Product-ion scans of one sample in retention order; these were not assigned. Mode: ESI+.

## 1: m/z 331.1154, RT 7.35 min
│ mz │ Int. │
│ 331.1155 │ 100 │
│ 313.1797 │ 21 │
│ 285.1853 │ 16 │
│ 107.0856 │ 13 │
│ 161.0966 │ 13 │
│ 257.1349 │ 12 │
│ 225.1289 │ 12 │
│ 119.0855 │ 12 │
│ 285.1489 │ 11 │
│ 211.1128 │ 11 │
│ 201.0758 │ 11 │
│ 145.1012 │ 10 │
│ 157.1013 │ 10 │
│ 197.1329 │ 10 │
│ 183.1168 │ 10 │
│ 123.0806 │ 10 │
│ 105.0700 │ 10 │
│ 313.1451 │ 10 │
│ 93.0700 │ 9 │
│ 187.1121 │ 9 │
│ 95.0857 │ 9 │
│ 271.1685 │ 9 │
│ 203.1069 │ 9 │
│ 135.0808 │ 9 │
│ 171.1174 │ 8 │
│ 109.1014 │ 8 │
│ 133.1013 │ 8 │
│ 271.1339 │ 8 │
│ 143.0860 │ 8 │
│ 267.1748 │ 8 │
│ 81.0702 │ 8 │
│ 229.1231 │ 8 │
│ 267.1387 │ 8 │
│ 121.1012 │ 7 │
│ 225.1646 │ 7 │
│ 189.0914 │ 7 │

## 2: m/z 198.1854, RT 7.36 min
│ mz │ Int. │
│ 198.1852 │ 100 │
│ 163.1484 │ 96 │
│ 83.0858 │ 62 │
│ 97.1013 │ 57 │
│ 181.1590 │ 51 │
│ 107.0857 │ 36 │
│ 81.0702 │ 32 │
│ 121.1013 │ 26 │
│ 95.0857 │ 26 │
│ 114.0915 │ 22 │
│ 111.0806 │ 21 │
│ 100.0757 │ 20 │
│ 97.0651 │ 18 │
│ 93.0703 │ 18 │
│ 109.1014 │ 16 │
│ 125.0963 │ 14 │
│ 86.0602 │ 14 │
│ 128.1069 │ 13 │
│ 135.1170 │ 11 │
│ 139.1123 │ 11 │
│ 180.1387 │ 11 │
│ 156.1750 │ 9 │
│ 85.0651 │ 6 │
│ 138.1006 │ 5 │
│ 79.0544 │ 5 │
│ 138.0549 │ 5 │
│ 166.0849 │ 5 │
│ 123.1170 │ 5 │
│ 180.1115 │ 4 │
│ 111.1170 │ 4 │
│ 83.0494 │ 4 │
│ 108.0886 │ 4 │
│ 166.0972 │ 4 │
│ 138.0645 │ 4 │
│ 120.0895 │ 4 │
│ 96.0889 │ 4 │

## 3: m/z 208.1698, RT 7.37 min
│ mz │ Int. │
│ 84.9599 │ 100 │
│ 143.9970 │ 31 │
│ 102.9704 │ 17 │
│ 125.9864 │ 17 │
│ 167.1070 │ 14 │
│ 135.0443 │ 6 │
│ 120.9809 │ 5 │
│ 162.0079 │ 3 │
│ 208.1696 │ 3 │
│ 121.1015 │ 2 │

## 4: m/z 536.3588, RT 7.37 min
│ mz │ Int. │
│ 536.3600 │ 100 │
│ 110.0966 │ 54 │
│ 518.3491 │ 16 │
│ 448.3428 │ 14 │
│ 93.0701 │ 7 │
│ 430.3351 │ 6 │
│ 109.0652 │ 5 │
│ 95.0857 │ 4 │
│ 99.0444 │ 4 │
│ 107.0858 │ 4 │
│ 149.0967 │ 4 │
│ 447.3495 │ 4 │
│ 133.1019 │ 3 │
│ 123.0805 │ 2 │
│ 145.1013 │ 2 │
│ 79.0546 │ 2 │
│ 135.0806 │ 2 │
│ 109.1016 │ 2 │
│ 167.0710 │ 2 │
│ 183.1169 │ 2 │
│ 119.0859 │ 2 │
│ 175.1120 │ 2 │
│ 177.0912 │ 2 │
│ 117.0701 │ 2 │
│ 167.1073 │ 2 │
│ 159.0813 │ 2 │
│ 137.0967 │ 2 │
│ 151.0760 │ 2 │
│ 105.0699 │ 2 │
│ 159.1178 │ 2 │
│ 193.0865 │ 2 │
│ 179.1068 │ 2 │
│ 81.0701 │ 1 │
│ 89.0602 │ 1 │
│ 121.1016 │ 1 │
│ 113.0602 │ 1 │

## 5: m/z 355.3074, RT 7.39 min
│ mz │ Int. │
│ 355.3083 │ 100 │
│ 107.0856 │ 26 │
│ 119.0858 │ 25 │
│ 133.1013 │ 23 │
│ 268.2276 │ 23 │
│ 305.1390 │ 22 │
│ 157.1013 │ 21 │
│ 121.1014 │ 21 │
│ 123.0807 │ 21 │
│ 105.0701 │ 20 │
│ 320.1573 │ 19 │
│ 145.1013 │ 19 │
│ 81.0701 │ 19 │
│ 189.0919 │ 18 │
│ 109.1014 │ 18 │
│ 338.1679 │ 18 │
│ 171.1172 │ 18 │
│ 277.1443 │ 18 │
│ 191.1067 │ 18 │
│ 175.1121 │ 17 │
│ 135.0804 │ 17 │
│ 203.1068 │ 16 │
│ 121.0648 │ 16 │
│ 95.0492 │ 16 │
│ 217.1230 │ 16 │
│ 231.1385 │ 16 │
│ 151.0753 │ 16 │
│ 149.0964 │ 16 │
│ 161.0967 │ 16 │
│ 109.0649 │ 16 │
│ 159.1174 │ 16 │
│ 143.0859 │ 15 │
│ 93.0699 │ 15 │
│ 259.1337 │ 15 │
│ 95.0857 │ 15 │
│ 173.1324 │ 15 │

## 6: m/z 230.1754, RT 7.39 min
│ mz │ Int. │
│ 198.1489 │ 100 │
│ 135.1168 │ 37 │
│ 153.1275 │ 23 │
│ 152.1435 │ 20 │
│ 107.0855 │ 8 │
│ 163.1118 │ 8 │
│ 97.0648 │ 7 │
│ 170.1540 │ 7 │
│ 180.1383 │ 7 │
│ 93.0699 │ 6 │
│ 81.0700 │ 5 │
│ 95.0855 │ 4 │
│ 145.1012 │ 4 │
│ 121.1012 │ 4 │
│ 79.0544 │ 3 │
│ 111.1168 │ 3 │
│ 109.1012 │ 3 │
│ 111.0804 │ 3 │
│ 83.0857 │ 3 │
│ 181.1223 │ 2 │
│ 199.1329 │ 2 │

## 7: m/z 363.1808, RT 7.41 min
│ mz │ Int. │
│ 363.1794 │ 100 │
│ 345.1703 │ 50 │
│ 299.1642 │ 33 │
│ 285.1488 │ 32 │
│ 229.0862 │ 27 │
│ 327.1595 │ 24 │
│ 257.1535 │ 24 │
│ 317.1750 │ 22 │
│ 95.0856 │ 21 │
│ 133.1014 │ 21 │
│ 157.1013 │ 20 │
│ 107.0858 │ 20 │
│ 119.0860 │ 19 │
│ 243.1384 │ 18 │
│ 145.1014 │ 18 │
│ 135.0808 │ 17 │
│ 243.1021 │ 17 │
│ 303.1595 │ 17 │
│ 171.1169 │ 16 │
│ 161.0966 │ 16 │
│ 105.0700 │ 16 │
│ 93.0702 │ 16 │
│ 81.0701 │ 15 │
│ 121.1013 │ 15 │
│ 147.0807 │ 15 │
│ 109.0650 │ 15 │
│ 281.1546 │ 14 │
│ 331.1577 │ 14 │
│ 229.1216 │ 14 │
│ 215.1073 │ 14 │
│ 239.1434 │ 14 │
│ 159.1175 │ 13 │
│ 267.1383 │ 13 │
│ 187.1115 │ 13 │
│ 197.1318 │ 12 │
│ 271.1675 │ 12 │

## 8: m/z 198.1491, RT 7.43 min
│ mz │ Int. │
│ 198.1492 │ 100 │
│ 135.1170 │ 78 │
│ 152.1436 │ 65 │
│ 153.1277 │ 35 │
│ 107.0857 │ 31 │
│ 93.0701 │ 26 │
│ 97.0650 │ 17 │
│ 81.0702 │ 15 │
│ 95.0857 │ 14 │
│ 79.0545 │ 13 │
│ 170.1545 │ 13 │
│ 111.1169 │ 11 │
│ 100.0758 │ 10 │
│ 114.0916 │ 10 │
│ 111.0806 │ 10 │
│ 180.1375 │ 9 │
│ 83.0857 │ 9 │
│ 121.1011 │ 8 │
│ 109.1013 │ 8 │
│ 163.1118 │ 7 │
│ 145.1013 │ 6 │
│ 91.0542 │ 6 │
│ 97.1010 │ 5 │
│ 180.1102 │ 5 │
│ 166.1227 │ 3 │
│ 83.0492 │ 3 │
│ 86.0603 │ 3 │
│ 124.0755 │ 3 │
│ 110.1045 │ 3 │
│ 124.0839 │ 2 │
│ 181.1227 │ 2 │
│ 128.1436 │ 2 │
│ 138.0998 │ 2 │
│ 166.0854 │ 2 │
│ 110.0603 │ 2 │
│ 96.0809 │ 2 │

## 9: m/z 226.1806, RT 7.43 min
│ mz │ Int. │
│ 226.1804 │ 100 │
│ 208.1698 │ 51 │
│ 180.1748 │ 15 │
│ 110.0965 │ 4 │
│ 138.0914 │ 4 │
│ 198.1853 │ 3 │
│ 83.0857 │ 2 │
│ 165.1275 │ 1 │
│ 137.1326 │ 1 │
│ 95.0856 │ 1 │
│ 81.0700 │ 1 │

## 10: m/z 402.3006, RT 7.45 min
│ mz │ Int. │
│ 402.3031 │ 100 │
│ 353.1621 │ 17 │
│ 335.1500 │ 17 │
│ 275.1290 │ 13 │
│ 367.1771 │ 12 │
│ 307.1556 │ 11 │
│ 303.1241 │ 11 │
│ 83.0856 │ 11 │
│ 321.1341 │ 10 │
│ 107.0856 │ 10 │
│ 289.1442 │ 10 │
│ 349.1667 │ 10 │
│ 81.0702 │ 9 │
│ 125.0963 │ 9 │
│ 93.0699 │ 9 │
│ 95.0857 │ 8 │
│ 112.1124 │ 8 │
│ 173.0971 │ 8 │
│ 111.0807 │ 8 │
│ 133.1016 │ 8 │
│ 105.0701 │ 8 │
│ 109.1015 │ 7 │
│ 233.1188 │ 7 │
│ 247.1342 │ 7 │
│ 159.1173 │ 7 │
│ 303.1605 │ 7 │
│ 99.0444 │ 7 │
│ 215.1082 │ 7 │
│ 229.1234 │ 7 │
│ 317.1396 │ 7 │
│ 121.1015 │ 7 │
│ 123.0808 │ 6 │
│ 243.1027 │ 6 │
│ 97.1014 │ 6 │
│ 83.0493 │ 6 │
│ 95.0494 │ 6 │

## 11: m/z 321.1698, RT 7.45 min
│ mz │ Int. │
│ 321.1677 │ 100 │
│ 303.1589 │ 11 │
│ 159.1172 │ 6 │
│ 275.1641 │ 6 │
│ 243.1385 │ 6 │
│ 119.0856 │ 6 │
│ 133.1012 │ 6 │
│ 285.1486 │ 5 │
│ 107.0858 │ 5 │
│ 145.1014 │ 5 │
│ 257.1538 │ 5 │
│ 157.1012 │ 5 │
│ 95.0857 │ 5 │
│ 215.1434 │ 5 │
│ 261.1481 │ 5 │
│ 303.1950 │ 5 │
│ 109.0649 │ 5 │
│ 121.1012 │ 5 │
│ 173.1328 │ 5 │
│ 187.1117 │ 5 │
│ 201.1283 │ 4 │
│ 93.0700 │ 4 │
│ 105.0701 │ 4 │
│ 81.0702 │ 4 │
│ 285.1846 │ 4 │
│ 173.0961 │ 4 │
│ 215.1071 │ 4 │
│ 171.1169 │ 4 │
│ 183.1165 │ 4 │
│ 131.0860 │ 4 │
│ 161.0964 │ 4 │
│ 197.1327 │ 4 │
│ 175.1121 │ 4 │
│ 135.0805 │ 4 │
│ 109.1010 │ 4 │
│ 229.1232 │ 4 │

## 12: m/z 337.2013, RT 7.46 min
│ mz │ Int. │
│ 235.1333 │ 100 │
│ 337.2007 │ 94 │
│ 151.0756 │ 34 │
│ 97.0286 │ 33 │
│ 319.2276 │ 20 │
│ 319.1540 │ 19 │
│ 207.1379 │ 19 │
│ 189.1277 │ 17 │
│ 175.1122 │ 14 │
│ 217.1226 │ 13 │
│ 305.1748 │ 13 │
│ 259.1334 │ 13 │
│ 123.0806 │ 12 │
│ 133.1012 │ 12 │
│ 145.1015 │ 11 │
│ 161.0964 │ 11 │
│ 157.1011 │ 11 │
│ 319.1906 │ 11 │
│ 273.1490 │ 10 │
│ 171.1172 │ 10 │
│ 95.0855 │ 10 │
│ 119.0858 │ 10 │
│ 159.1171 │ 10 │
│ 301.1797 │ 10 │
│ 231.1385 │ 10 │
│ 107.0856 │ 9 │
│ 305.1383 │ 9 │
│ 173.1330 │ 9 │
│ 263.1265 │ 9 │
│ 135.0804 │ 9 │
│ 81.0701 │ 9 │
│ 121.1014 │ 8 │
│ 105.0701 │ 8 │
│ 263.1653 │ 8 │
│ 93.0703 │ 8 │
│ 109.1014 │ 8 │

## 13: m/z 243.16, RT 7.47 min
│ mz │ Int. │
│ 81.0701 │ 100 │
│ 243.1600 │ 84 │
│ 123.1170 │ 31 │
│ 133.1013 │ 26 │
│ 85.0650 │ 24 │
│ 187.1331 │ 23 │
│ 151.1120 │ 15 │
│ 109.1013 │ 12 │
│ 91.0544 │ 12 │
│ 169.1225 │ 10 │
│ 107.0857 │ 9 │
│ 105.0701 │ 8 │
│ 83.0858 │ 6 │
│ 95.0856 │ 5 │
│ 79.0545 │ 5 │
│ 109.0648 │ 5 │
│ 93.0702 │ 4 │
│ 121.1013 │ 4 │
│ 151.0756 │ 4 │
│ 211.0969 │ 4 │
│ 97.0651 │ 4 │
│ 123.0806 │ 3 │
│ 165.0916 │ 3 │
│ 97.1014 │ 3 │
│ 169.0864 │ 3 │
│ 147.1173 │ 2 │
│ 183.1179 │ 2 │
│ 197.1333 │ 2 │
│ 83.0494 │ 2 │
│ 125.0963 │ 2 │

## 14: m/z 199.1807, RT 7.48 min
│ mz │ Int. │
│ 199.1806 │ 100 │
│ 100.0757 │ 80 │
│ 83.0857 │ 11 │
│ 117.1023 │ 6 │

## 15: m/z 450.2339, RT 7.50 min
│ mz │ Int. │
│ 155.0704 │ 100 │
│ 433.2089 │ 90 │
│ 418.3161 │ 21 │
│ 173.0817 │ 18 │
│ 111.0441 │ 17 │
│ 386.2917 │ 16 │
│ 217.1066 │ 14 │
│ 415.2205 │ 11 │
│ 415.1655 │ 10 │
│ 83.0493 │ 9 │
│ 389.1824 │ 8 │
│ 93.0700 │ 8 │
│ 159.1170 │ 7 │
│ 397.2007 │ 7 │
│ 123.0805 │ 7 │
│ 107.0856 │ 7 │
│ 450.2300 │ 7 │
│ 81.0700 │ 7 │
│ 145.1013 │ 7 │
│ 127.0756 │ 7 │
│ 447.3456 │ 7 │
│ 109.1014 │ 6 │
│ 369.2070 │ 6 │
│ 387.1805 │ 6 │
│ 390.2194 │ 6 │
│ 131.0857 │ 6 │
│ 95.0491 │ 6 │
│ 161.0965 │ 6 │
│ 119.0857 │ 6 │
│ 183.1169 │ 5 │
│ 95.0855 │ 5 │
│ 133.1014 │ 5 │
│ 121.1013 │ 3 │
│ 173.0956 │ 3 │
│ 151.0759 │ 3 │
│ 97.0650 │ 3 │

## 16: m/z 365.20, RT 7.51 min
│ mz │ Int. │
│ 365.1961 │ 100 │
│ 347.1859 │ 55 │
│ 329.1747 │ 49 │
│ 301.1800 │ 46 │
│ 107.0859 │ 41 │
│ 133.1014 │ 37 │
│ 159.1171 │ 36 │
│ 171.1173 │ 34 │
│ 157.1017 │ 33 │
│ 287.1278 │ 33 │
│ 119.0859 │ 32 │
│ 145.1012 │ 30 │
│ 287.1649 │ 29 │
│ 105.0701 │ 28 │
│ 123.0808 │ 28 │
│ 93.0699 │ 27 │
│ 95.0856 │ 27 │
│ 217.1225 │ 27 │
│ 269.1538 │ 26 │
│ 245.1174 │ 26 │
│ 185.1324 │ 26 │
│ 175.1129 │ 26 │
│ 135.0807 │ 25 │
│ 121.1013 │ 25 │
│ 147.1172 │ 25 │
│ 319.1908 │ 24 │
│ 213.1275 │ 24 │
│ 85.0651 │ 24 │
│ 149.0966 │ 24 │
│ 199.1106 │ 24 │
│ 131.0860 │ 24 │
│ 109.0650 │ 24 │
│ 81.0702 │ 24 │
│ 273.1488 │ 23 │
│ 161.0965 │ 23 │
│ 241.1232 │ 23 │

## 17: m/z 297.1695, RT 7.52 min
│ mz │ Int. │
│ 279.1562 │ 100 │
│ 161.1326 │ 97 │
│ 133.1013 │ 83 │
│ 173.1326 │ 82 │
│ 267.1593 │ 79 │
│ 201.1276 │ 77 │
│ 219.1381 │ 77 │
│ 297.1693 │ 73 │
│ 165.0912 │ 73 │
│ 247.1329 │ 70 │
│ 119.0856 │ 67 │
│ 175.1482 │ 62 │
│ 159.1170 │ 54 │
│ 107.0856 │ 54 │
│ 233.1538 │ 52 │
│ 147.1169 │ 51 │
│ 83.0494 │ 49 │
│ 237.1116 │ 47 │
│ 191.1433 │ 46 │
│ 135.0805 │ 46 │
│ 153.0914 │ 44 │
│ 229.1226 │ 44 │
│ 205.0862 │ 44 │
│ 205.1225 │ 44 │
│ 121.1012 │ 44 │
│ 177.0912 │ 42 │
│ 105.0700 │ 39 │
│ 131.0855 │ 39 │
│ 123.0806 │ 39 │
│ 149.0964 │ 38 │
│ 137.0964 │ 37 │
│ 159.0807 │ 36 │
│ 177.1275 │ 35 │
│ 189.1277 │ 35 │
│ 163.0755 │ 34 │
│ 109.1013 │ 34 │

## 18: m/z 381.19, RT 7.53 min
│ mz │ Int. │
│ 107.0857 │ 100 │
│ 157.1014 │ 94 │
│ 363.1790 │ 91 │
│ 159.1170 │ 86 │
│ 85.0649 │ 85 │
│ 317.1762 │ 85 │
│ 109.0647 │ 80 │
│ 145.1014 │ 80 │
│ 95.0857 │ 80 │
│ 187.1116 │ 79 │
│ 331.1555 │ 79 │
│ 285.1490 │ 78 │
│ 95.0493 │ 78 │
│ 123.0807 │ 77 │
│ 173.0956 │ 76 │
│ 131.0856 │ 76 │
│ 119.0856 │ 75 │
│ 135.0802 │ 74 │
│ 229.1230 │ 74 │
│ 215.1075 │ 73 │
│ 109.1013 │ 73 │
│ 133.1015 │ 72 │
│ 169.0983 │ 71 │
│ 299.1649 │ 68 │
│ 381.1931 │ 67 │
│ 257.1539 │ 67 │
│ 171.1173 │ 66 │
│ 105.0702 │ 65 │
│ 121.1013 │ 65 │
│ 345.1700 │ 64 │
│ 161.0964 │ 64 │
│ 364.1844 │ 64 │
│ 83.0494 │ 63 │
│ 346.1735 │ 63 │
│ 225.1281 │ 62 │
│ 201.1280 │ 60 │

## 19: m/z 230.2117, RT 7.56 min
│ mz │ Int. │
│ 177.1639 │ 100 │
│ 195.1744 │ 55 │
│ 121.1012 │ 50 │
│ 97.1012 │ 47 │
│ 95.0856 │ 44 │
│ 83.0857 │ 38 │
│ 135.1168 │ 32 │
│ 81.0701 │ 32 │
│ 212.2010 │ 28 │
│ 107.0856 │ 25 │
│ 125.0961 │ 20 │
│ 97.0649 │ 19 │
│ 139.1118 │ 19 │
│ 111.0805 │ 18 │
│ 109.1012 │ 17 │
│ 93.0699 │ 16 │
│ 111.1169 │ 16 │
│ 230.2117 │ 13 │
│ 123.1168 │ 8 │
│ 153.1275 │ 8 │
│ 100.0757 │ 7 │
│ 114.0914 │ 7 │
│ 79.0544 │ 7 │
│ 149.1327 │ 6 │
│ 213.1849 │ 6 │
│ 85.1013 │ 6 │
│ 85.0650 │ 6 │
│ 137.1326 │ 6 │
│ 115.0754 │ 5 │
│ 99.0805 │ 5 │
│ 153.1637 │ 4 │
│ 129.0910 │ 4 │
│ 83.0494 │ 4 │
│ 101.0598 │ 3 │
│ 128.1071 │ 3 │
│ 86.0601 │ 3 │

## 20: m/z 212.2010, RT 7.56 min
│ mz │ Int. │
│ 212.2023 │ 100 │
│ 177.1638 │ 69 │
│ 97.1013 │ 65 │
│ 83.0857 │ 42 │
│ 81.0702 │ 37 │
│ 121.1014 │ 36 │
│ 95.0857 │ 35 │
│ 195.1748 │ 30 │
│ 107.0854 │ 29 │
│ 97.0650 │ 22 │
│ 93.0698 │ 21 │
│ 135.1168 │ 20 │
│ 111.0805 │ 19 │
│ 109.1010 │ 17 │
│ 114.0914 │ 17 │
│ 128.1068 │ 17 │
│ 111.1167 │ 16 │
│ 149.1324 │ 15 │
│ 125.0958 │ 14 │
│ 100.0756 │ 14 │
│ 88.9526 │ 13 │
│ 120.0887 │ 8 │
│ 139.1121 │ 8 │
│ 147.9899 │ 7 │
│ 134.1046 │ 7 │
│ 137.1319 │ 6 │
│ 86.0601 │ 6 │
│ 152.0796 │ 5 │
│ 89.0598 │ 5 │
│ 85.0648 │ 5 │
│ 91.0543 │ 5 │
│ 119.0606 │ 5 │
│ 159.1167 │ 5 │
│ 142.1234 │ 5 │
│ 180.1102 │ 5 │
│ 79.0546 │ 5 │

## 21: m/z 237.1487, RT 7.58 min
│ mz │ Int. │
│ 237.1489 │ 100 │
│ 123.0806 │ 38 │
│ 125.0962 │ 20 │
│ 177.1276 │ 18 │
│ 219.1383 │ 13 │
│ 93.0700 │ 12 │
│ 145.1013 │ 12 │
│ 159.1172 │ 10 │
│ 135.1168 │ 9 │
│ 113.0599 │ 9 │
│ 205.1225 │ 9 │
│ 107.0857 │ 7 │
│ 124.0885 │ 7 │
│ 149.1327 │ 7 │
│ 121.1013 │ 7 │
│ 163.1119 │ 7 │
│ 109.0651 │ 6 │
│ 97.0650 │ 6 │
│ 133.1012 │ 5 │
│ 177.0916 │ 5 │
│ 131.0856 │ 5 │
│ 95.0858 │ 5 │
│ 193.1228 │ 5 │
│ 191.1432 │ 5 │
│ 149.0963 │ 4 │
│ 187.1120 │ 4 │
│ 105.0701 │ 4 │
│ 95.0492 │ 4 │
│ 81.0701 │ 4 │
│ 119.0858 │ 4 │
│ 161.0963 │ 4 │
│ 173.1330 │ 4 │
│ 135.0807 │ 3 │
│ 219.1041 │ 3 │
│ 109.1014 │ 3 │
│ 91.0544 │ 3 │

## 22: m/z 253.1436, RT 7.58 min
│ mz │ Int. │
│ 121.1013 │ 100 │
│ 175.1120 │ 81 │
│ 147.1170 │ 61 │
│ 253.1438 │ 59 │
│ 107.0856 │ 58 │
│ 133.1013 │ 53 │
│ 193.1225 │ 47 │
│ 221.1177 │ 47 │
│ 119.0856 │ 47 │
│ 161.0963 │ 42 │
│ 137.0599 │ 42 │
│ 157.1014 │ 39 │
│ 105.0700 │ 38 │
│ 235.1331 │ 36 │
│ 207.1380 │ 34 │
│ 159.1170 │ 33 │
│ 95.0856 │ 32 │
│ 165.1275 │ 31 │
│ 189.1276 │ 30 │
│ 203.1069 │ 27 │
│ 217.1230 │ 27 │
│ 173.1328 │ 27 │
│ 93.0700 │ 26 │
│ 235.1694 │ 26 │
│ 85.0650 │ 26 │
│ 151.0755 │ 23 │
│ 81.0701 │ 23 │
│ 217.1582 │ 22 │
│ 135.0806 │ 21 │
│ 179.1065 │ 21 │
│ 199.1485 │ 21 │
│ 109.0649 │ 20 │
│ 165.0913 │ 19 │
│ 123.0806 │ 17 │
│ 161.1326 │ 17 │
│ 147.0809 │ 16 │

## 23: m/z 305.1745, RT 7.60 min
│ mz │ Int. │
│ 305.1738 │ 100 │
│ 287.1638 │ 45 │
│ 171.1170 │ 26 │
│ 157.1014 │ 21 │
│ 259.1690 │ 20 │
│ 145.1012 │ 19 │
│ 159.1172 │ 18 │
│ 199.1117 │ 18 │
│ 119.0858 │ 18 │
│ 227.1428 │ 18 │
│ 185.1324 │ 18 │
│ 227.1073 │ 17 │
│ 287.1278 │ 16 │
│ 245.1542 │ 16 │
│ 173.1324 │ 15 │
│ 203.1069 │ 15 │
│ 269.1535 │ 14 │
│ 245.1163 │ 14 │
│ 95.0854 │ 14 │
│ 143.0855 │ 14 │
│ 81.0700 │ 13 │
│ 161.0961 │ 13 │
│ 185.0963 │ 13 │
│ 217.1228 │ 13 │
│ 135.0806 │ 13 │
│ 287.1999 │ 13 │
│ 107.0857 │ 12 │
│ 133.1012 │ 12 │
│ 105.0702 │ 12 │
│ 231.1379 │ 12 │
│ 109.1012 │ 12 │
│ 131.0857 │ 12 │
│ 109.0651 │ 12 │
│ 93.0699 │ 12 │
│ 187.1117 │ 12 │
│ 163.0755 │ 12 │

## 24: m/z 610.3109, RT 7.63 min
│ mz │ Int. │
│ 225.0430 │ 100 │
│ 147.0474 │ 75 │
│ 195.0507 │ 56 │
│ 251.0589 │ 50 │
│ 95.0160 │ 38 │
│ 249.0790 │ 20 │
│ 295.0844 │ 19 │
│ 227.0226 │ 18 │
│ 191.0738 │ 17 │
│ 145.0685 │ 17 │
│ 89.0599 │ 16 │
│ 221.0658 │ 14 │
│ 77.0055 │ 12 │
│ 169.0356 │ 11 │
│ 189.0935 │ 10 │
│ 193.0713 │ 9 │
│ 265.0940 │ 5 │
│ 109.0650 │ 5 │
│ 111.0804 │ 5 │
│ 99.0443 │ 5 │
│ 121.0319 │ 4 │
│ 133.0858 │ 4 │
│ 151.0245 │ 4 │
│ 147.1163 │ 4 │
│ 193.0864 │ 4 │
│ 121.1005 │ 4 │
│ 145.1019 │ 3 │
│ 447.3520 │ 3 │
│ 93.0699 │ 3 │
│ 133.1013 │ 3 │
│ 119.0858 │ 3 │
│ 175.1121 │ 3 │
│ 95.0857 │ 3 │
│ 175.0759 │ 3 │
│ 177.0398 │ 3 │
│ 117.0912 │ 3 │

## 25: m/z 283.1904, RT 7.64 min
│ mz │ Int. │
│ 265.1799 │ 100 │
│ 247.1695 │ 45 │
│ 219.1747 │ 44 │
│ 205.1590 │ 36 │
│ 145.1013 │ 13 │
│ 159.1170 │ 10 │
│ 201.1640 │ 9 │
│ 191.1069 │ 9 │
│ 107.0857 │ 6 │
│ 149.0964 │ 6 │
│ 205.1239 │ 5 │
│ 163.1120 │ 5 │
│ 95.0856 │ 4 │
│ 121.1012 │ 4 │
│ 93.0700 │ 4 │
│ 209.1172 │ 4 │
│ 135.0806 │ 4 │
│ 181.1225 │ 4 │
│ 131.0857 │ 3 │
│ 173.0962 │ 3 │
│ 119.0857 │ 3 │
│ 111.0441 │ 3 │
│ 135.1169 │ 3 │
│ 177.0913 │ 3 │
│ 105.0701 │ 3 │
│ 133.1015 │ 3 │
│ 99.0806 │ 3 │
│ 187.1120 │ 3 │
│ 81.0701 │ 2 │
│ 109.0649 │ 2 │
│ 251.1280 │ 2 │
│ 123.0806 │ 2 │
│ 109.1014 │ 2 │
│ 179.1429 │ 2 │
│ 85.0651 │ 2 │

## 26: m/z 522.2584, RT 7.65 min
│ mz │ Int. │
│ 225.0434 │ 100 │
│ 251.0588 │ 34 │
│ 145.0681 │ 20 │
│ 295.0851 │ 17 │
│ 249.0796 │ 16 │
│ 95.0160 │ 16 │
│ 227.0227 │ 15 │
│ 147.0474 │ 11 │
│ 189.0942 │ 6 │
│ 77.0056 │ 5 │
│ 233.1192 │ 3 │
│ 321.1740 │ 3 │
│ 89.0597 │ 2 │
│ 207.0323 │ 2 │

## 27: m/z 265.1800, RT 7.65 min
│ mz │ Int. │
│ 265.1795 │ 100 │
│ 247.1697 │ 52 │
│ 205.1588 │ 35 │
│ 191.1068 │ 35 │
│ 159.1171 │ 26 │
│ 145.1013 │ 25 │
│ 247.1333 │ 24 │
│ 205.1228 │ 22 │
│ 219.1386 │ 18 │
│ 219.1743 │ 17 │
│ 187.1118 │ 17 │
│ 131.0857 │ 14 │
│ 107.0857 │ 14 │
│ 119.0855 │ 14 │
│ 121.1012 │ 13 │
│ 201.1642 │ 13 │
│ 105.0699 │ 12 │
│ 149.0963 │ 11 │
│ 133.1011 │ 11 │
│ 173.1324 │ 11 │
│ 163.1118 │ 11 │
│ 159.0810 │ 11 │
│ 95.0857 │ 10 │
│ 233.1171 │ 10 │
│ 201.1277 │ 10 │
│ 173.0967 │ 10 │
│ 135.0807 │ 10 │
│ 229.1226 │ 9 │
│ 93.0701 │ 9 │
│ 109.1013 │ 9 │
│ 161.0967 │ 9 │
│ 123.0805 │ 9 │
│ 81.0701 │ 9 │
│ 135.1168 │ 8 │
│ 147.0805 │ 7 │
│ 177.0912 │ 7 │

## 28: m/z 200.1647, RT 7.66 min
│ mz │ Int. │
│ 81.0701 │ 100 │
│ 95.0856 │ 98 │
│ 147.1170 │ 58 │
│ 85.0650 │ 52 │
│ 165.1276 │ 41 │
│ 183.1382 │ 19 │
│ 123.1169 │ 17 │
│ 119.0857 │ 15 │
│ 105.0700 │ 14 │
│ 121.1013 │ 13 │
│ 91.0543 │ 11 │
│ 137.1326 │ 10 │
│ 99.0805 │ 9 │
│ 97.0649 │ 9 │
│ 83.0857 │ 7 │
│ 79.0545 │ 7 │
│ 200.1647 │ 7 │
│ 107.0857 │ 6 │
│ 93.0700 │ 4 │
│ 135.1170 │ 3 │
│ 83.0494 │ 3 │
│ 123.0805 │ 3 │
│ 97.1012 │ 3 │
│ 153.1275 │ 2 │

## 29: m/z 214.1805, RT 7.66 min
│ mz │ Int. │
│ 214.1805 │ 100 │
│ 81.0702 │ 38 │
│ 147.1171 │ 33 │
│ 182.1544 │ 22 │
│ 95.0857 │ 16 │
│ 119.0858 │ 16 │
│ 165.1279 │ 16 │
│ 105.0701 │ 15 │
│ 197.1540 │ 14 │
│ 91.0544 │ 12 │
│ 121.1014 │ 11 │
│ 123.1171 │ 9 │
│ 164.1435 │ 6 │
│ 93.0700 │ 6 │
│ 79.0546 │ 6 │
│ 107.0857 │ 6 │
│ 97.0650 │ 5 │
│ 141.0009 │ 5 │
│ 99.0806 │ 4 │
│ 137.1326 │ 4 │
│ 83.0858 │ 4 │
│ 135.1169 │ 3 │
│ 83.0494 │ 3 │
│ 162.1283 │ 3 │
│ 84.0811 │ 3 │
│ 100.0757 │ 3 │
│ 109.1015 │ 3 │
│ 158.0272 │ 3 │
│ 123.0810 │ 3 │
│ 172.0762 │ 2 │
│ 85.0650 │ 2 │
│ 109.0653 │ 2 │
│ 152.1436 │ 2 │
│ 161.1330 │ 2 │
│ 111.0805 │ 2 │
│ 114.0915 │ 2 │

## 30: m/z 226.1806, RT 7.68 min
│ mz │ Int. │
│ 173.1329 │ 100 │
│ 81.0702 │ 97 │
│ 95.0857 │ 88 │
│ 107.0857 │ 56 │
│ 131.0858 │ 48 │
│ 93.0701 │ 36 │
│ 163.1485 │ 30 │
│ 121.1014 │ 29 │
│ 209.1540 │ 27 │
│ 79.0545 │ 25 │
│ 149.1328 │ 22 │
│ 226.1808 │ 21 │
│ 147.1171 │ 21 │
│ 191.1435 │ 20 │
│ 83.0858 │ 18 │
│ 109.1014 │ 13 │
│ 91.0544 │ 13 │
│ 97.0650 │ 13 │
│ 145.1015 │ 10 │
│ 111.0806 │ 10 │
│ 105.0701 │ 10 │
│ 135.1170 │ 10 │
│ 117.0701 │ 9 │
│ 109.0650 │ 9 │
│ 97.1014 │ 6 │
│ 208.1701 │ 6 │
│ 119.0857 │ 6 │
│ 135.0807 │ 5 │
│ 83.0494 │ 4 │
│ 123.0807 │ 4 │
│ 133.1015 │ 4 │
│ 85.0651 │ 4 │
│ 149.0966 │ 4 │
│ 127.0756 │ 3 │
│ 162.0078 │ 3 │
│ 114.0917 │ 3 │

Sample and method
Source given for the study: environmental samples
Acquired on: Q Exactive
Run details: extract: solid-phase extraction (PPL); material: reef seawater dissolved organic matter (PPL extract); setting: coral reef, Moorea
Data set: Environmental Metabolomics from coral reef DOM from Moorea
